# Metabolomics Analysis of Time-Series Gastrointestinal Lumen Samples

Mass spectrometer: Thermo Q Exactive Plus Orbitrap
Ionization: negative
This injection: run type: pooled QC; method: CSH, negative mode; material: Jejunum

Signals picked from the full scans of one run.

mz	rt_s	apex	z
212.099	334	2.1e5	-
344.134	334	1.8e5	-
174.952	335	7.9e5	-
139.005	335	6.3e5	-
469.264	335	3.1e5	-
886.577	335	2.1e5	-
226.090	335	1.4e5	-
434.337	335	1.3e5	-
441.279	335	1.1e5	-
264.016	335	1.1e5	-
331.266	336	5.2e5	1
212.051	336	2.5e5	-
137.026	336	1.9e5	-
215.081	336	1.1e5	-
892.617	336	8.4e5	1
804.574	336	6.9e5	1
293.175	336	5.4e5	1
368.246	336	5.1e5	-
900.593	336	4.9e5	1
445.220	336	3.2e5	-
439.282	336	2.4e5	-
507.373	336	2.2e5	-
508.347	336	2.1e5	-
116.927	336	1.8e5	-
887.580	336	1.6e5	-
409.244	336	1.6e5	-
220.019	336	1.5e5	-
405.266	336	1.3e5	-
982.595	336	1.3e5	-
287.993	336	1.2e5	-
265.147	336	1.1e5	-
403.305	336	1.1e5	-
394.262	336	2.9e5	-
232.978	336	2.4e5	-
163.111	336	2.4e5	-
482.332	336	2.0e5	-
325.183	336	1.8e5	-
370.243	336	1.7e5	-
213.133	336	1.7e5	-
447.217	336	1.6e5	-
157.086	336	1.5e5	-
794.546	336	1.3e5	-
218.962	336	1.3e5	-
334.106	336	1.1e5	-
262.020	337	2.8e5	-
393.294	337	1.8e5	-
597.472	337	1.1e5	-
156.980	337	9.8e4	-
156.942	337	2.4e5	-
215.009	338	1.4e5	-
242.985	338	9.6e4	-
561.487	339	2.6e5	-
868.605	339	2.0e5	-
297.997	339	1.4e5	-
269.248	339	1.2e5	-
815.544	339	1.1e5	-
446.223	339	1.1e5	-
450.313	339	1.1e5	-
127.000	339	9.3e5	-
135.034	340	2.7e5	-
215.081	340	1.1e5	-
175.952	340	9.4e4	-
599.499	340	5.5e5	-
924.643	340	2.3e5	1
212.048	340	1.4e5	-
777.563	340	1.4e5	-
562.491	340	1.1e5	-
211.066	340	1.1e5	-
596.524	340	1.0e6	1
582.509	340	3.1e5	1
876.623	340	1.5e5	-
214.065	340	1.4e5	-
382.914	340	1.1e5	-
536.503	341	2.0e5	1
212.127	341	9.5e5	-
212.134	341	6.4e5	1
600.502	341	2.0e5	-
212.045	341	1.6e5	-
877.626	341	1.0e5	-
148.112	342	1.7e5	-
213.019	342	1.5e5	-
396.929	342	1.5e5	-
127.000	342	9.1e5	-
199.169	342	1.2e5	-
381.008	342	1.1e5	-
426.932	343	1.1e5	-
300.911	343	9.4e4	-
268.900	343	9.2e4	-
374.894	344	9.7e4	-
141.000	344	8.0e5	-
844.606	344	6.5e5	1
215.081	344	1.1e5	-
288.908	344	2.6e5	-
234.920	345	3.0e5	-
292.945	345	1.1e5	-
404.896	345	1.0e5	-
212.014	345	9.9e5	-
623.488	346	1.1e5	-
394.262	346	1.6e5	-
137.026	346	1.3e5	-
212.927	347	2.5e5	-
211.226	347	2.3e5	-
622.540	347	1.5e5	-
600.494	347	1.4e5	-
598.496	347	5.2e5	-
486.899	348	9.6e4	-
601.314	348	4.4e5	-
804.576	348	1.6e5	-
626.336	348	1.6e5	-
214.065	348	1.1e5	-
240.945	348	9.6e4	-
143.020	349	1.2e5	-
135.034	349	2.1e5	-
370.867	349	1.1e5	-
599.317	350	8.7e5	1
564.342	350	5.7e5	1
212.051	350	2.7e5	-
649.503	350	2.0e5	1
602.316	350	1.8e5	-
137.026	350	1.5e5	-
292.890	351	2.1e5	-
414.886	351	1.2e5	-
625.459	351	1.0e5	-
212.099	352	1.9e5	-
121.028	352	1.0e5	-
561.487	352	3.3e5	1
175.952	352	9.6e4	-
571.496	354	2.8e5	-
212.050	354	2.2e5	-
575.499	354	1.7e5	-
477.391	354	1.5e5	-
573.493	354	9.7e4	-
146.964	354	9.6e4	-
211.226	354	2.2e5	-
491.376	354	1.2e5	-
220.019	354	1.4e5	-
215.081	354	1.1e5	-
574.496	355	4.0e5	-
137.026	355	1.6e5	-
213.136	355	1.5e5	-
576.493	355	1.4e5	-
332.270	355	9.9e4	-
116.971	355	1.6e5	-
199.169	355	1.2e5	-
598.540	356	1.3e5	-
214.065	356	1.0e5	-
595.541	356	1.4e5	-
826.632	357	9.2e4	-
890.638	357	2.0e5	1
142.039	357	1.1e5	-
651.475	358	4.3e5	1
135.034	358	2.5e5	-
279.232	359	1.8e5	-
212.052	359	2.3e5	-
508.348	359	1.2e5	-
366.992	360	1.3e5	-
316.103	360	2.0e5	-
148.112	360	1.8e5	-
605.477	360	1.7e5	-
445.353	360	1.4e5	-
491.358	361	8.8e5	1
378.275	361	4.0e5	-
135.034	361	2.8e5	-
830.634	361	2.6e5	1
577.413	361	1.9e5	-
304.210	361	1.9e5	-
770.613	361	1.7e5	1
146.624	361	1.7e5	-
230.048	361	1.6e5	-
213.022	361	1.4e5	-
619.460	361	1.3e5	-
433.334	361	4.7e5	1
449.311	361	4.7e5	1
661.503	361	3.9e5	1
393.283	361	3.4e5	-
710.502	361	3.3e5	1
593.525	361	3.2e5	1
152.635	361	2.7e5	-
344.134	361	2.7e5	-
419.318	361	2.7e5	-
624.519	361	1.8e5	-
634.551	361	1.8e5	-
152.639	361	1.4e5	-
152.886	361	1.2e5	-
146.627	361	9.4e4	-
298.129	362	2.8e5	-
212.096	362	2.4e5	-
358.994	362	1.7e5	-
212.047	362	1.5e5	-
146.023	362	1.4e5	-
382.914	362	1.4e5	-
359.152	362	1.3e5	-
114.935	362	1.3e5	-
393.295	362	1.6e5	-
465.466	363	1.8e5	-
215.081	363	1.2e5	-
212.127	363	9.2e5	-
439.282	363	1.8e5	-
213.020	363	1.5e5	-
212.099	364	1.8e5	-
482.332	364	1.5e5	-
211.226	364	1.8e5	-
127.000	365	1.0e6	-
135.034	365	2.6e5	-
387.025	365	1.3e5	-
806.590	366	2.3e5	-
426.932	366	1.1e5	-
116.024	366	9.5e4	-
116.971	366	1.6e5	-
334.106	366	1.2e5	-
156.942	367	2.0e5	-
501.430	367	2.0e5	1
276.942	367	1.3e5	-
807.594	367	1.0e5	-
233.923	368	1.7e5	-
370.868	368	1.1e5	-
344.929	368	1.2e5	-
211.226	369	2.1e5	-
330.999	369	1.0e5	-
212.051	370	2.4e5	-
175.952	370	9.5e4	-
336.963	370	1.1e5	-
146.964	371	9.7e4	-
563.503	371	1.2e5	-
135.034	371	2.4e5	-
211.224	371	1.3e5	-
292.945	372	9.4e4	-
127.000	373	9.8e5	-
874.659	373	9.9e4	-
234.920	373	2.9e5	-
599.488	374	1.8e5	-
814.639	374	1.7e5	-
501.430	374	1.6e5	-
240.945	374	9.7e4	-
575.444	374	1.6e5	-
847.625	374	1.2e5	-
176.948	375	2.7e5	-
846.621	375	1.9e5	-
850.616	375	1.7e5	-
213.015	375	1.1e5	-
226.053	375	1.1e5	-
201.024	375	9.9e4	-
213.133	376	1.6e5	-
218.962	376	9.8e4	-
135.034	376	2.8e5	-
469.264	376	2.7e5	1
155.945	377	1.7e5	-
297.152	377	1.2e5	-
232.923	378	9.0e5	-
139.005	378	5.5e5	-
445.220	378	3.7e5	-
210.930	378	3.6e5	-
409.404	378	3.1e5	-
311.168	378	2.8e5	-
882.543	378	2.4e5	1
325.183	378	2.3e5	-
298.129	378	2.1e5	-
786.525	378	1.9e5	-
297.996	378	1.7e5	-
508.348	378	1.4e5	-
795.594	378	1.3e5	-
868.528	378	1.3e5	-
441.279	378	1.2e5	-
434.337	378	1.1e5	-
265.147	378	1.1e5	-
374.893	378	1.0e5	-
776.496	378	1.0e5	-
800.541	378	8.3e5	1
481.329	378	6.9e5	1
208.934	378	6.7e5	-
625.503	378	6.5e5	1
491.358	378	6.5e5	1
601.459	378	5.8e5	1
286.911	378	4.2e5	-
449.311	378	3.8e5	1
439.282	378	2.6e5	-
394.262	378	2.5e5	-
344.134	378	2.3e5	-
393.294	378	1.9e5	-
284.267	378	1.9e5	-
447.217	378	1.8e5	-
507.373	378	1.6e5	-
409.243	378	1.3e5	-
577.413	378	1.3e5	-
619.459	378	1.3e5	-
157.085	378	1.3e5	-
264.016	378	1.2e5	-
179.635	378	1.0e5	-
212.926	378	3.2e5	-
212.052	378	2.4e5	-
288.908	379	2.3e5	-
220.019	379	1.8e5	-
211.222	379	1.4e5	-
269.248	379	1.1e5	-
268.900	379	1.1e5	-
212.096	380	2.8e5	-
262.020	380	2.3e5	-
677.490	381	1.5e5	-
701.535	381	1.7e5	-
116.927	381	1.4e5	-
212.099	381	2.0e5	-
600.511	382	4.2e5	1
545.538	382	2.8e5	-
366.992	382	1.1e5	-
624.556	382	1.1e5	-
115.919	383	1.3e5	-
211.227	383	2.5e5	-
159.974	383	2.0e5	-
628.547	383	1.5e5	-
630.476	383	1.2e5	-
322.948	383	1.1e5	-
637.503	384	1.9e5	-
344.929	384	1.4e5	-
135.034	385	2.3e5	-
653.525	385	1.4e5	-
292.890	385	1.9e5	-
382.914	386	1.4e5	-
404.896	386	1.3e5	-
300.911	386	1.1e5	-
627.474	386	9.0e5	1
139.005	386	4.6e5	-
638.507	386	1.4e5	-
933.532	386	1.1e5	-
212.052	387	2.6e5	-
345.014	387	9.5e4	-
334.106	388	1.3e5	-
455.013	388	1.0e5	-
164.045	388	1.0e5	-
135.034	388	3.0e5	-
439.282	389	2.1e5	1
370.243	389	1.6e5	-
383.174	389	1.0e5	-
213.020	389	1.7e5	-
336.909	389	1.4e5	-
157.085	389	1.3e5	-
619.460	389	1.3e5	-
148.112	389	1.7e5	-
396.929	389	1.6e5	-
196.024	389	1.5e5	-
721.542	389	1.3e5	-
434.337	389	1.3e5	-
491.358	390	8.8e5	-
279.232	390	4.6e5	-
212.055	390	4.4e5	-
449.311	390	3.6e5	1
680.509	390	2.8e5	-
298.129	390	2.3e5	-
681.511	390	2.2e5	-
344.134	390	2.2e5	-
482.332	390	2.1e5	-
169.384	390	1.7e5	-
359.153	390	1.6e5	-
445.352	390	1.5e5	-
426.932	390	1.5e5	-
287.993	390	1.3e5	-
139.005	390	4.0e5	-
507.373	390	1.9e5	-
660.519	390	1.8e5	-
220.019	390	1.5e5	-
121.028	390	1.4e5	-
292.945	390	1.1e5	-
212.096	391	2.6e5	-
316.103	391	1.6e5	-
577.413	391	1.5e5	-
137.026	391	1.4e5	-
156.996	391	1.1e5	-
230.048	391	1.8e5	-
492.361	392	2.3e5	-
508.348	392	1.7e5	-
644.538	393	1.9e5	-
212.021	394	8.2e5	-
141.000	394	7.9e5	-
330.999	394	1.1e5	-
212.014	395	9.5e5	-
816.655	395	1.2e5	-
211.226	395	3.0e5	-
212.927	395	3.0e5	-
218.962	395	9.6e4	-
310.901	396	1.6e5	-
852.632	396	1.3e5	-
127.000	396	9.9e5	-
529.461	396	7.7e5	1
148.112	396	2.0e5	-
626.546	396	1.3e5	-
291.043	396	1.1e5	-
599.527	397	3.4e5	1
565.438	397	1.0e5	-
602.528	397	9.7e4	-
213.136	397	1.6e5	-
212.045	397	1.4e5	-
623.572	398	1.9e5	1
269.248	399	9.6e4	-
116.024	399	9.5e4	-
370.867	399	9.7e4	-
288.908	399	1.7e5	-
215.081	399	9.2e4	-
924.024	400	1.4e5	2
423.420	402	6.6e5	1
641.490	402	1.5e5	-
642.493	402	1.0e5	-
